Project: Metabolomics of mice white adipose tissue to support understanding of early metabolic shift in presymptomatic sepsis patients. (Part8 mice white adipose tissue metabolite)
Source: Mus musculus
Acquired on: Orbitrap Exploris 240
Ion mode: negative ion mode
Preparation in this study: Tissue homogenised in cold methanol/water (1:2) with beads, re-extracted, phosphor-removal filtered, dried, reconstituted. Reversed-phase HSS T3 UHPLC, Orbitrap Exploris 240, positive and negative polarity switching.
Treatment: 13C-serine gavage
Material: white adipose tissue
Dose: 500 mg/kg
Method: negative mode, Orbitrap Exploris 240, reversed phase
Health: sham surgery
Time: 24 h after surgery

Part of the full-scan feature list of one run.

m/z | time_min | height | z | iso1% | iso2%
159.842 | 1.26 | 9.3e4 | - | - | -
247.057 | 1.26 | 8.2e4 | - | - | -
249.808 | 1.26 | 7.7e4 | - | - | -
301.926 | 1.26 | 5.5e4 | - | - | -
229.047 | 1.26 | 4.9e4 | - | - | -
225.099 | 1.27 | 2.2e5 | - | - | -
120.013 | 1.27 | 2.1e5 | - | - | -
353.070 | 1.27 | 1.7e5 | - | - | -
149.046 | 1.27 | 1.1e5 | - | - | -
209.067 | 1.27 | 8.5e4 | - | - | -
323.060 | 1.27 | 7.8e4 | - | - | -
139.985 | 1.27 | 6.9e4 | - | - | -
247.041 | 1.27 | 6.5e4 | - | - | -
209.909 | 1.27 | 5.7e4 | - | - | -
277.074 | 1.27 | 4.7e4 | - | - | -
397.116 | 1.27 | 4.0e4 | - | - | -
194.103 | 1.28 | 2.6e5 | - | - | -
162.077 | 1.28 | 1.0e5 | - | - | -
260.089 | 1.28 | 8.9e4 | - | - | -
308.099 | 1.28 | 8.2e4 | - | - | -
272.054 | 1.30 | 2.8e5 | 1 | 10 | 27
236.078 | 1.30 | 1.3e5 | - | - | -
116.035 | 1.30 | 1.3e5 | - | - | -
180.974 | 1.30 | 1.2e5 | - | - | -
233.078 | 1.30 | 1.0e5 | - | - | -
313.950 | 1.30 | 4.0e4 | - | - | -
267.944 | 1.31 | 2.5e5 | 1 | 7 | 33
239.115 | 1.31 | 1.9e5 | - | - | -
339.898 | 1.31 | 1.4e5 | - | - | -
341.894 | 1.31 | 1.2e5 | - | - | -
350.070 | 1.31 | 1.0e5 | - | - | -
154.947 | 1.31 | 7.0e4 | - | - | -
123.878 | 1.31 | 5.9e4 | - | - | -
174.089 | 1.31 | 5.3e4 | - | - | -
201.802 | 1.32 | 2.6e5 | - | - | -
158.847 | 1.32 | 1.7e5 | - | - | -
165.844 | 1.32 | 1.5e5 | - | - | -
170.942 | 1.32 | 1.3e5 | - | - | -
193.816 | 1.32 | 1.2e5 | - | - | -
244.142 | 1.32 | 1.1e5 | - | - | -
213.889 | 1.32 | 1.0e5 | - | - | -
129.867 | 1.32 | 1.0e5 | - | - | -
187.874 | 1.32 | 9.7e4 | - | - | -
179.841 | 1.32 | 7.4e4 | - | - | -
189.871 | 1.32 | 6.7e4 | - | - | -
203.844 | 1.32 | 6.7e4 | - | - | -
177.845 | 1.32 | 5.4e4 | - | - | -
213.873 | 1.32 | 5.3e4 | - | - | -
335.929 | 1.32 | 4.9e4 | - | - | -
181.838 | 1.32 | 4.8e4 | - | - | -
324.966 | 1.32 | 4.5e4 | - | - | -
211.831 | 1.32 | 4.4e4 | - | - | -
185.875 | 1.32 | 4.3e4 | - | - | -
143.884 | 1.32 | 4.2e4 | - | - | -
237.934 | 1.33 | 2.9e5 | - | - | -
187.861 | 1.33 | 2.3e5 | - | - | -
221.843 | 1.33 | 2.1e5 | - | - | -
82.954 | 1.33 | 1.6e5 | - | - | -
189.858 | 1.33 | 1.6e5 | - | - | -
277.904 | 1.33 | 1.4e5 | - | - | -
218.817 | 1.33 | 8.5e4 | - | - | -
239.931 | 1.33 | 8.4e4 | - | - | -
220.814 | 1.33 | 7.1e4 | - | - | -
141.868 | 1.33 | 6.2e4 | - | - | -
84.951 | 1.33 | 6.2e4 | - | - | -
275.824 | 1.33 | 4.0e4 | - | - | -
310.968 | 1.33 | 3.9e4 | - | - | -
220.083 | 1.34 | 2.9e5 | 1 | 11 | -
266.088 | 1.34 | 2.4e5 | 1 | 11 | -
347.995 | 1.34 | 2.1e5 | - | - | -
384.918 | 1.34 | 1.5e5 | - | - | -
259.816 | 1.34 | 1.5e5 | - | - | -
304.044 | 1.34 | 1.4e5 | - | - | -
308.971 | 1.34 | 1.4e5 | - | - | -
175.072 | 1.34 | 1.1e5 | - | - | -
271.915 | 1.34 | 9.6e4 | - | - | -
560.141 | 1.34 | 9.5e4 | - | - | -
216.099 | 1.34 | 8.3e4 | - | - | -
283.939 | 1.34 | 8.2e4 | - | - | -
348.941 | 1.34 | 5.9e4 | - | - | -
356.973 | 1.34 | 5.8e4 | - | - | -
354.976 | 1.35 | 1.8e5 | - | - | -
313.881 | 1.35 | 1.7e5 | - | - | -
349.857 | 1.35 | 1.6e5 | - | - | -
110.985 | 1.35 | 1.5e5 | - | - | -
230.151 | 1.35 | 1.0e5 | - | - | -
290.172 | 1.35 | 9.5e4 | - | - | -
307.892 | 1.35 | 9.4e4 | - | - | -
365.005 | 1.35 | 8.4e4 | - | - | -
284.947 | 1.35 | 8.1e4 | - | - | -
254.986 | 1.35 | 4.4e4 | - | - | -
223.840 | 1.35 | 4.1e4 | - | - | -
396.919 | 1.35 | 4.0e4 | - | - | -
369.898 | 1.35 | 4.0e4 | - | - | -
256.822 | 1.35 | 3.9e4 | - | - | -
172.830 | 1.36 | 9.4e4 | - | - | -
332.066 | 1.36 | 7.8e4 | - | - | -
368.059 | 1.36 | 6.1e4 | - | - | -
360.943 | 1.36 | 4.2e4 | - | - | -
152.002 | 1.36 | 4.1e4 | - | - | -
